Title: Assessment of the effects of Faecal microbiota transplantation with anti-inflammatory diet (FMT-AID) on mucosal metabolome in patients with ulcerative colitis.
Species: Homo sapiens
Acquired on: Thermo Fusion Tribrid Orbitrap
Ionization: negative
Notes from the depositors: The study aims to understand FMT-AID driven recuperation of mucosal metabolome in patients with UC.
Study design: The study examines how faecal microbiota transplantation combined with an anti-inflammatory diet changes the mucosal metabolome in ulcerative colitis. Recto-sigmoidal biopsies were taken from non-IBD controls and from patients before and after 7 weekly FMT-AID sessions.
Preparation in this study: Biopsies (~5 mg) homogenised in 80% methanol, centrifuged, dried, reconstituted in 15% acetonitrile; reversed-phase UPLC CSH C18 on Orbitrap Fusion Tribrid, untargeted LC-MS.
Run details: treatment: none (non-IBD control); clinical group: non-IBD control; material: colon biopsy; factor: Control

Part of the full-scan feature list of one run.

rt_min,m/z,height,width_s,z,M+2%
0.11,367.9067,9.7e3,12,-,-
0.11,85.0293,5.5e3,20,-,-
0.11,163.0611,5.1e3,12,-,-
0.14,237.0617,6.5e3,18,-,-
0.14,79.9572,5.0e3,16,-,-
0.17,222.9848,7.5e3,20,-,-
0.17,172.9579,6.7e3,20,-,-
0.20,102.9333,2.8e4,11,-,-
0.20,390.8745,1.3e4,18,-,-
0.20,200.8808,1.0e4,21,-,-
0.23,257.8567,1.3e4,18,-,-
0.23,196.9219,1.1e4,21,-,-
0.23,90.9972,1.0e4,20,-,-
0.23,235.9191,7.5e3,12,-,-
0.23,391.9005,7.4e3,20,-,-
0.23,184.8897,7.1e3,18,-,-
0.23,137.0355,6.2e3,20,-,-
0.23,185.9161,5.7e3,14,-,-
0.23,150.9162,5.2e3,14,-,-
0.26,129.9362,9.1e4,21,-,-
0.26,246.8866,3.6e4,25,-,-
0.26,165.8943,1.1e4,14,-,-
0.26,150.9343,9.4e3,18,-,-
0.26,108.9355,8.7e3,18,-,-
0.26,336.8907,8.3e3,20,-,-
0.26,121.9044,8.1e3,14,-,-
0.26,171.9317,6.6e3,16,-,-
0.26,112.9877,5.9e3,16,-,-
0.26,165.0193,5.8e3,20,-,-
0.26,106.0192,5.3e3,14,-,-
0.29,163.8973,3.4e4,16,-,-
0.29,102.9334,3.4e4,12,-,-
0.29,119.9074,1.9e4,16,-,-
0.29,89.0339,1.7e4,27,-,-
0.29,174.9263,1.7e4,21,-,-
0.29,116.9307,1.5e4,18,-,-
0.29,116.9423,1.1e4,18,-,-
0.29,324.8589,1.1e4,12,-,-
0.29,262.8513,7.8e3,12,-,-
0.29,241.9000,7.3e3,18,-,-
0.29,251.9383,6.0e3,14,-,-
0.32,260.9164,4.7e4,23,-,-
0.32,309.8565,3.6e4,20,-,-
0.32,322.8869,2.6e4,25,-,-
0.32,116.9259,1.5e4,14,-,-
0.32,268.8685,1.3e4,20,-,-
0.32,324.8824,1.1e4,21,-,-
0.32,130.9363,1.1e4,18,-,-
0.32,488.8289,8.6e3,11,-,-
0.32,387.8339,7.7e3,14,-,-
0.32,427.8583,7.1e3,21,-,-
0.32,340.8597,7.1e3,11,-,-
0.32,174.8871,7.0e3,9,-,-
0.32,100.9257,6.8e3,16,-,-
0.32,161.9256,6.8e3,14,-,-
0.32,193.9322,6.3e3,16,-,-
0.32,154.8953,6.0e3,12,-,-
0.32,176.9339,5.5e3,14,-,-
0.32,458.8618,5.4e3,16,-,-
0.35,241.8826,5.9e4,23,-,-
0.35,205.9359,4.5e4,23,-,-
0.35,353.8961,4.2e4,20,-,-
0.35,236.9296,4.1e4,25,-,-
0.35,420.8413,2.4e4,16,-,-
0.35,329.8386,1.6e4,14,-,-
0.35,377.8439,1.3e4,16,-,-
0.35,116.9142,1.2e4,21,-,-
0.35,385.8678,1.1e4,16,-,-
0.35,396.8912,1.0e4,16,-,-
0.35,209.9191,8.8e3,18,-,-
0.35,416.8468,8.8e3,18,-,-
0.35,117.9357,8.7e3,16,-,-
0.35,205.9327,8.4e3,21,-,-
0.35,439.8887,7.4e3,11,-,-
0.35,378.7787,6.9e3,11,-,-
0.35,306.8591,6.7e3,18,-,-
0.35,314.8740,6.4e3,16,-,-
0.35,490.8174,6.0e3,11,-,-
0.35,301.9345,5.8e3,16,-,-
0.38,303.9137,7.3e4,23,-,-
0.38,352.8538,6.5e4,20,-,-
0.38,261.8511,5.9e4,20,-,-
0.38,99.9256,4.9e4,23,-,-
0.38,328.9039,2.5e4,20,-,-
0.38,309.8701,2.0e4,18,-,-
0.38,262.9119,2.0e4,21,-,-
0.38,311.8520,1.5e4,18,-,-
0.38,218.8538,1.4e4,16,-,-
0.38,283.9130,1.2e4,30,-,-
0.38,350.8584,9.5e3,14,-,-
0.38,259.8561,7.5e3,12,-,-
0.38,194.0539,6.0e3,20,-,-
0.38,186.8880,5.5e3,12,-,-
0.41,114.9339,8.7e4,23,-,-
0.41,118.9267,5.4e4,23,-,-
0.41,184.9159,4.6e4,23,-,-
0.41,134.8945,4.3e4,14,-,-
0.41,91.0056,4.0e4,9,-,-
0.41,371.9011,3.7e4,21,-,-
0.41,307.8907,3.5e4,21,-,-
0.41,116.9208,3.4e4,18,-,-
0.41,356.8307,3.2e4,16,-,-
0.41,275.9187,3.1e4,25,-,-
0.41,91.0055,3.0e4,20,-,-
0.41,291.8651,2.5e4,18,-,-
0.41,209.9269,2.3e4,23,-,-
0.41,311.8336,2.2e4,16,-,-
0.41,237.9078,1.6e4,21,-,-
0.41,143.9353,1.4e4,20,-,-
0.41,161.9355,1.3e4,12,-,-
0.41,209.9354,1.1e4,18,-,-
0.41,443.8656,9.0e3,16,-,-
0.41,259.9096,7.2e3,16,-,-
0.41,343.9062,7.1e3,11,-,-
0.41,235.9331,6.3e3,7,-,-
0.41,385.8737,6.0e3,16,-,-
0.41,236.8780,5.2e3,14,-,-
0.44,159.9390,3.1e4,16,-,-
0.44,101.9336,2.9e4,18,-,-
0.44,145.9235,2.7e4,18,-,-
0.44,291.8838,2.3e4,25,-,-
0.44,130.9440,1.9e4,20,-,-
0.44,237.9304,1.6e4,28,-,-
0.44,113.9261,1.4e4,20,-,-
0.44,98.9390,1.3e4,16,-,-
0.44,194.9059,1.2e4,23,-,-
0.44,116.9313,1.1e4,16,-,-
0.44,142.9289,1.1e4,16,-,-
0.44,327.8593,8.3e3,12,-,-
0.44,337.8887,8.1e3,25,-,-
0.44,287.9056,6.3e3,18,-,-
0.47,225.8973,1.0e5,20,-,-
0.47,365.8838,4.0e4,25,-,-
0.47,91.0051,3.5e4,16,-,-
0.47,215.8685,2.7e4,14,-,-
0.47,135.9019,2.5e4,11,-,-
0.47,217.8656,1.6e4,21,-,-
0.47,89.0259,1.4e4,23,-,-
0.47,231.8713,1.2e4,25,-,-
0.47,156.0301,8.0e3,27,-,-
0.49,304.9141,8.5e4,5,-,-
0.49,114.9886,7.9e4,9,-,-
0.49,264.9275,5.2e4,5,-,-
0.49,174.9605,9.3e3,14,-,-
0.52,206.9727,8.1e4,7,-,-
0.52,102.9885,7.4e4,7,-,-
0.52,409.9344,5.7e4,9,-,-
0.55,173.0067,9.0e4,7,-,-
0.58,157.0118,9.3e4,7,-,-
0.61,345.8905,2.2e4,11,-,-
0.67,143.0350,9.4e4,10,-,-
0.67,339.0634,7.7e4,7,-,-
0.70,113.0242,1.0e5,10,-,-
0.70,101.0050,1.0e5,5,-,-
0.70,178.0183,9.9e4,5,-,-
0.70,338.0772,9.6e4,7,-,-
0.70,131.0825,8.5e4,12,-,-
0.70,71.0136,8.1e4,9,-,-
0.70,203.0347,6.9e4,7,-,-
0.70,258.0752,5.5e4,16,-,-
0.73,193.9891,9.2e4,12,-,-
0.73,267.0081,8.8e4,12,-,-
0.73,139.0010,8.5e4,7,-,-
0.73,282.0025,8.0e4,5,-,-
0.73,106.9709,7.9e4,5,-,-
0.73,516.1255,7.6e4,9,-,-
0.73,255.0085,7.1e4,12,-,-
0.73,282.9987,6.9e4,12,-,-
0.73,174.9642,5.8e4,7,-,-
0.76,233.0450,9.5e4,7,-,-
0.76,159.0105,7.9e4,12,-,-
0.76,272.0655,7.1e4,10,-,-
0.76,322.0443,7.0e4,7,-,-
0.76,115.0206,6.8e4,9,-,-
0.76,233.0780,6.5e4,7,-,-
0.76,161.0262,5.9e4,9,-,-
0.76,377.0172,2.5e4,12,-,-
0.79,168.0359,1.0e5,5,-,-
0.79,111.0086,8.9e4,16,-,-
0.79,266.0883,6.6e4,7,-,-
0.79,303.0490,6.1e4,9,-,-
0.79,258.0387,6.0e4,17,-,-
0.79,392.0601,5.6e4,7,-,-
0.79,299.1045,5.0e4,9,-,-
0.79,163.0248,4.8e4,14,-,-
0.79,302.0647,4.2e4,14,-,-
0.79,452.0503,3.4e4,9,-,-
0.82,209.0667,1.0e5,9,-,-
0.82,220.9430,9.9e4,10,-,-
0.82,304.9643,8.4e4,7,-,-
0.82,259.0307,7.5e4,26,-,-
0.82,149.0455,7.0e4,10,-,-
0.82,462.9625,6.6e4,7,-,-
0.82,314.9934,6.4e4,9,-,-
0.82,85.0293,6.0e4,14,-,-
0.82,363.9890,5.5e4,7,-,-
0.82,253.0503,5.2e4,18,-,-
0.82,259.0293,5.0e4,28,-,-
0.82,258.9753,4.5e4,18,-,-
0.82,398.8862,3.5e4,7,-,-
0.82,95.9904,3.2e4,16,-,-
0.82,194.9517,2.7e4,7,-,-
0.85,425.0810,1.1e5,7,-,-
0.85,171.0064,1.0e5,37,-,-
0.85,203.7991,9.6e4,7,-,-
0.85,209.8085,9.6e4,5,-,-
0.85,365.0492,7.8e4,12,-,-
0.85,207.8115,7.7e4,5,-,-
0.85,96.9713,7.6e4,21,-,-
0.85,99.0086,6.8e4,28,-,-
0.88,364.9447,9.0e4,12,-,-
0.88,371.0151,8.9e4,25,-,-
0.88,196.9508,7.2e4,14,-,-
0.88,161.0626,7.0e4,25,-,-
0.88,390.0810,6.6e4,16,-,-
0.88,504.0529,6.5e4,11,-,-
0.88,379.0285,6.4e4,9,-,-
0.88,319.0437,6.3e4,26,-,-
0.88,585.1446,5.3e4,9,-,-
0.88,401.0576,5.1e4,7,-,-
0.88,346.0727,5.0e4,14,-,-
0.88,409.0385,5.0e4,12,-,-
0.88,383.0470,4.0e4,7,-,-
0.88,231.0276,3.9e4,21,-,-
0.88,419.0681,3.8e4,9,-,-
0.88,294.9279,3.0e4,9,-,-
0.88,500.1263,2.9e4,12,-,-
0.88,478.0969,2.9e4,12,-,-
0.88,527.1024,2.8e4,14,-,-
0.88,439.0498,2.2e4,7,-,-
0.88,178.9402,2.2e4,12,-,-
0.88,533.0683,2.0e4,11,-,-
0.88,160.0663,1.9e4,9,-,-
0.88,417.0206,1.8e4,12,-,-
0.88,374.9054,1.5e4,7,-,-
0.90,763.1929,1.0e5,14,1,-
0.90,399.0099,8.6e4,18,-,-
0.90,118.9483,8.1e4,28,-,-
0.90,98.9737,7.9e4,25,-,-
0.90,361.0179,7.8e4,7,-,-
0.90,358.9479,6.8e4,26,-,-
0.90,549.0633,6.8e4,14,-,-
0.90,438.9816,6.8e4,16,-,-
0.90,617.0298,6.7e4,12,-,-
0.90,391.0284,6.6e4,11,-,-
0.90,270.9863,6.5e4,14,-,-
0.90,310.9941,5.5e4,26,-,-
0.90,390.9006,5.5e4,9,-,-
0.90,508.1075,5.2e4,11,-,-
0.90,412.8826,5.1e4,14,-,-
0.90,192.9674,5.1e4,12,-,-
0.90,298.9107,4.5e4,25,-,-
0.90,424.9660,4.4e4,14,-,-
0.90,173.0092,4.3e4,7,-,-
0.90,254.9914,4.2e4,9,-,-
0.90,406.0670,3.6e4,12,-,-
0.90,552.9536,3.6e4,11,-,-
0.90,861.1699,3.5e4,11,-,-
0.90,381.8118,3.5e4,18,-,-
0.90,343.0203,3.5e4,14,-,-
0.90,268.9162,3.4e4,14,-,-
0.90,268.9834,3.4e4,16,-,-
0.90,154.9751,3.3e4,62,-,-
0.90,190.9518,3.3e4,18,-,-
0.90,181.9001,3.3e4,11,-,-
0.90,421.0392,2.5e4,11,-,-
0.90,306.9394,2.4e4,18,-,-
0.90,245.0072,2.3e4,16,-,-
0.90,496.0031,2.1e4,12,-,-
0.90,431.0364,2.1e4,11,-,-
0.90,210.9105,2.1e4,7,-,-
0.90,82.9788,2.0e4,26,-,-
0.90,313.0097,1.9e4,19,-,-
0.90,180.9558,1.7e4,11,-,-
0.93,378.9815,1.1e5,28,-,-
0.93,314.9056,1.0e5,18,-,-
0.93,132.9001,9.8e4,18,-,-
0.93,368.9994,9.3e4,18,-,-
0.93,294.9992,8.6e4,28,-,-
0.93,476.9584,8.5e4,16,-,-
0.93,356.9908,7.9e4,25,-,-
0.93,266.9585,7.8e4,12,-,-
0.93,260.9337,6.7e4,11,-,-
0.93,560.0792,6.6e4,18,-,-
0.93,137.8917,6.5e4,16,-,-
0.93,124.9913,6.3e4,14,-,-
0.93,288.9875,5.8e4,9,-,-
0.93,197.8951,4.1e4,14,-,-
0.93,259.0684,3.9e4,21,-,-
0.93,298.9268,3.8e4,23,-,-
0.93,574.9358,3.8e4,14,-,-
0.93,132.9234,3.8e4,12,-,-
0.93,167.8367,3.7e4,19,-,-
0.93,244.9389,3.4e4,7,-,-
0.93,319.8115,3.3e4,21,-,-
0.93,429.0582,3.3e4,5,-,-
0.93,169.8335,3.2e4,14,-,-
0.93,303.0029,3.1e4,7,-,-
0.93,80.9653,3.1e4,21,-,-
0.93,80.9759,3.1e4,26,-,-
0.93,178.9422,2.9e4,9,-,-
0.93,80.9662,2.9e4,16,-,-
0.93,159.9652,2.8e4,25,-,-
0.93,396.8876,2.7e4,16,-,-
0.93,557.0086,2.7e4,12,-,-
0.93,378.9604,2.5e4,11,-,-
0.93,252.9055,2.4e4,25,-,-
0.93,447.0312,2.4e4,19,-,-
0.93,321.8087,2.2e4,19,-,-
0.93,505.0732,2.2e4,16,-,-
0.93,526.9979,1.9e4,11,-,-
0.93,416.9373,1.8e4,23,-,-
0.93,500.0583,1.8e4,11,-,-
0.93,138.9801,1.7e4,14,-,-
0.93,371.0059,1.7e4,19,-,-
0.93,284.9786,1.6e4,12,-,-
0.93,101.9336,1.6e4,9,-,-
0.93,372.0704,1.3e4,7,-,-
0.96,326.0650,7.8e4,16,-,-
0.96,290.0883,7.6e4,16,-,-
0.96,388.0653,7.2e4,12,-,-
0.96,402.0110,5.4e4,7,-,-
0.96,303.8166,3.6e4,14,-,-
0.96,194.9278,3.0e4,7,-,-
0.96,328.0622,2.9e4,16,-,-
0.96,382.0313,2.5e4,26,-,-
0.96,326.9797,2.5e4,12,-,-
0.96,146.9619,2.3e4,26,-,-
0.96,421.0660,2.2e4,23,-,-
0.96,639.0119,2.2e4,11,-,-
0.96,550.1186,1.8e4,9,-,-
0.96,558.9407,1.7e4,7,-,-
0.96,145.9235,1.5e4,9,-,-
0.99,238.9771,4.8e4,11,-,-
0.99,305.8138,2.1e4,11,-,-
0.99,287.8217,2.0e4,11,-,-
0.99,231.8633,1.5e4,16,-,-
1.02,351.0381,1.1e5,7,-,-
1.02,259.8083,1.0e5,48,-,-
1.02,257.8114,1.0e5,46,-,-
1.02,303.0125,9.3e4,9,-,-
1.02,252.9733,9.2e4,12,-,-
1.02,71.0137,7.2e4,11,-,-
1.02,159.0106,6.1e4,11,-,-
1.02,363.0336,5.8e4,9,-,-
1.02,214.9963,5.8e4,9,-,-
1.02,222.9821,5.1e4,7,-,-
1.02,221.9025,5.0e4,14,-,-
1.02,190.9730,4.7e4,30,-,-
1.02,143.9703,3.7e4,12,-,-
1.02,232.9396,3.6e4,11,-,-
1.02,261.8055,3.4e4,23,-,-
1.02,442.1205,2.9e4,7,-,-
1.02,460.9635,2.9e4,23,-,-
1.02,350.9503,2.8e4,7,-,-
1.02,415.0262,2.5e4,9,-,-
1.02,608.1512,2.0e4,35,-,-
1.02,445.8877,1.9e4,25,-,-
1.02,192.9701,1.9e4,16,-,-
1.02,541.0346,1.9e4,23,-,-
1.02,138.8899,1.9e4,11,-,-
1.02,321.0231,1.9e4,11,-,-
1.02,223.8995,1.4e4,12,-,-
1.05,133.0171,7.5e4,11,-,-
1.05,257.8792,7.5e4,14,-,-
1.05,133.0313,7.3e4,9,-,-
1.05,459.0677,6.7e4,25,-,-
1.05,133.0110,6.2e4,7,-,-
1.05,132.9976,6.1e4,7,-,-
1.05,259.8763,4.1e4,18,-,-
1.05,325.0415,3.2e4,9,-,-
1.05,304.1152,3.0e4,9,-,-
1.05,80.9827,2.9e4,25,-,-
1.05,257.0072,2.2e4,21,-,-
1.05,236.9784,2.2e4,19,-,-
1.05,199.0067,1.6e4,21,-,-
1.05,156.8658,1.6e4,35,-,-
1.08,116.0352,6.6e4,447,-,-
1.08,274.1048,5.2e4,9,-,-
1.08,211.0014,3.0e4,28,-,-
1.08,448.0865,2.8e4,32,-,-
1.08,293.8560,2.2e4,30,-,-
1.08,385.8847,1.1e4,39,-,-
1.08,302.0534,1.0e4,23,-,-
1.11,427.0511,8.2e4,11,-,-
1.11,148.0437,3.5e4,7,-,-
1.11,116.0716,3.3e4,12,-,-
1.11,264.9887,2.5e4,7,-,-
1.11,279.0043,1.7e4,25,-,-
1.14,399.0464,2.9e4,25,-,-
1.14,197.8024,2.6e4,18,-,-
1.14,295.8530,2.1e4,18,-,-
1.14,383.8876,1.7e4,35,-,-
1.14,369.0360,1.6e4,14,-,-
1.14,348.9708,1.3e4,18,-,-
1.17,152.9958,9.8e4,42,-,-
1.17,217.0137,5.2e4,11,-,-
1.17,281.0199,3.4e4,26,-,-
1.17,362.9866,3.1e4,30,-,-
1.17,92.0253,3.1e4,9,-,-
